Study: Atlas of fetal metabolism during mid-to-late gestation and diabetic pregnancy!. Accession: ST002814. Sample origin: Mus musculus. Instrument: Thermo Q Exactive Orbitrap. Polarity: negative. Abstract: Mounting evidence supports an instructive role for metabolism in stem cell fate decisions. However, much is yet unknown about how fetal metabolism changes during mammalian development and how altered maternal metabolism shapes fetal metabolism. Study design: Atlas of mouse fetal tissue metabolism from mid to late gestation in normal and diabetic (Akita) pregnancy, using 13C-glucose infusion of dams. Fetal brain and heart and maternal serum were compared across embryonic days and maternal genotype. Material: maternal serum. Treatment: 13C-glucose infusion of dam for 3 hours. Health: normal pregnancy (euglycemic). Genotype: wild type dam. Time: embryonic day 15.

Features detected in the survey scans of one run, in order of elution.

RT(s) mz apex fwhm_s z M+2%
270 372.1033 1.4e5 12 - -
270 158.1170 9.6e4 34 - -
270 217.0511 9.1e4 19 - -
270 169.0160 7.8e4 12 - -
270 200.1026 7.7e4 34 - -
270 184.0600 7.7e4 65 - -
270 337.0746 7.5e4 22 - -
270 151.0054 6.5e4 12 - -
270 116.9579 5.6e4 260 - -
270 236.0585 5.5e4 28 - -
270 348.0893 5.2e4 25 - -
270 231.0974 4.3e4 34 - -
270 166.0601 4.1e4 37 - -
270 338.0776 3.6e4 19 - -
274 149.0438 2.0e5 16 - -
274 130.1262 1.2e5 25 - -
274 264.1078 1.2e5 34 - -
274 160.0962 1.1e5 34 - -
274 131.0437 1.0e5 25 - -
274 182.9539 9.0e4 28 - -
274 131.0827 7.0e4 34 - -
274 276.0900 4.1e4 31 - -
274 339.0808 3.8e4 19 - -
276 217.0816 3.2e5 31 - -
276 130.1022 2.2e5 25 - -
276 220.0916 1.6e5 31 1 -
276 308.0721 1.3e5 28 - -
276 218.0849 1.2e5 35 - -
276 130.0809 1.2e5 25 - -
276 130.0909 1.1e5 35 - -
276 219.0883 1.1e5 31 - -
276 181.0353 9.8e4 31 - -
276 310.0952 8.1e4 44 - -
276 144.9738 7.5e4 50 - -
276 150.0157 4.6e4 22 - -
276 149.0712 3.9e4 22 - -
280 259.0673 1.7e5 22 - -
280 293.1091 1.3e5 22 - -
280 115.0020 9.7e4 40 - -
280 280.0772 8.1e4 22 - -
280 256.0662 6.0e4 25 - -
280 251.0307 5.1e4 16 - -
280 220.0074 4.9e4 16 - -
280 283.0873 4.3e4 16 - -
280 236.9785 3.0e4 19 - -
283 273.0751 2.7e5 25 - -
283 157.0149 2.1e5 28 - -
283 112.0217 2.0e5 25 - -
283 179.0657 1.6e5 22 - -
283 182.8963 1.3e5 99 - -
283 176.0549 8.9e4 31 - -
283 101.9792 6.2e4 16 - -
283 113.0251 6.0e4 25 - -
283 236.0514 5.3e4 19 - -
283 200.0510 5.2e4 16 - -
283 341.1184 4.4e4 22 - -
283 213.0115 4.2e4 19 - -
283 339.9258 3.8e4 22 - -
283 282.0839 3.7e4 13 - -
283 444.1967 3.7e4 25 - -
283 281.0807 2.9e4 16 - -
283 373.0906 2.8e4 16 - -
283 279.1266 2.5e4 16 - -
283 185.1168 2.3e4 22 - -
283 114.0544 2.1e4 16 - -
286 156.0115 5.0e5 28 - -
286 190.0810 3.1e5 25 - -
286 158.0182 1.0e5 25 - -
286 188.0348 9.9e4 19 - -
286 300.1188 7.9e4 28 - -
286 253.0769 7.1e4 22 - -
286 233.0201 6.4e4 19 - -
286 123.9871 5.2e4 22 - -
286 283.1320 5.1e4 25 - -
286 175.0233 4.1e4 53 - -
286 134.0807 3.9e4 34 - -
286 254.0802 3.6e4 16 - -
286 212.0580 3.0e4 12 - -
286 242.0505 2.6e4 25 - -
286 114.0285 2.3e4 16 - -
286 330.0675 2.0e4 15 - -
289 267.0724 2.6e5 31 1 -
289 252.0736 2.0e5 22 - -
289 150.0378 1.9e5 25 - -
289 191.0844 1.1e5 25 - -
289 201.1117 8.3e4 38 - -
289 278.1234 7.6e4 44 - -
289 342.1214 5.2e4 19 - -
289 192.0876 5.0e4 22 - -
289 182.9956 4.4e4 44 - -
289 133.0504 3.8e4 22 - -
289 232.0249 3.3e4 15 - -
289 159.0217 3.2e4 25 - -
289 272.0488 2.9e4 22 - -
289 207.0245 2.8e4 15 - -
289 94.9913 2.6e4 22 - -
289 99.0436 2.6e4 22 - -
289 392.1115 2.4e4 16 - -
292 126.0180 2.5e5 22 1 20
292 92.0418 1.4e5 22 - -
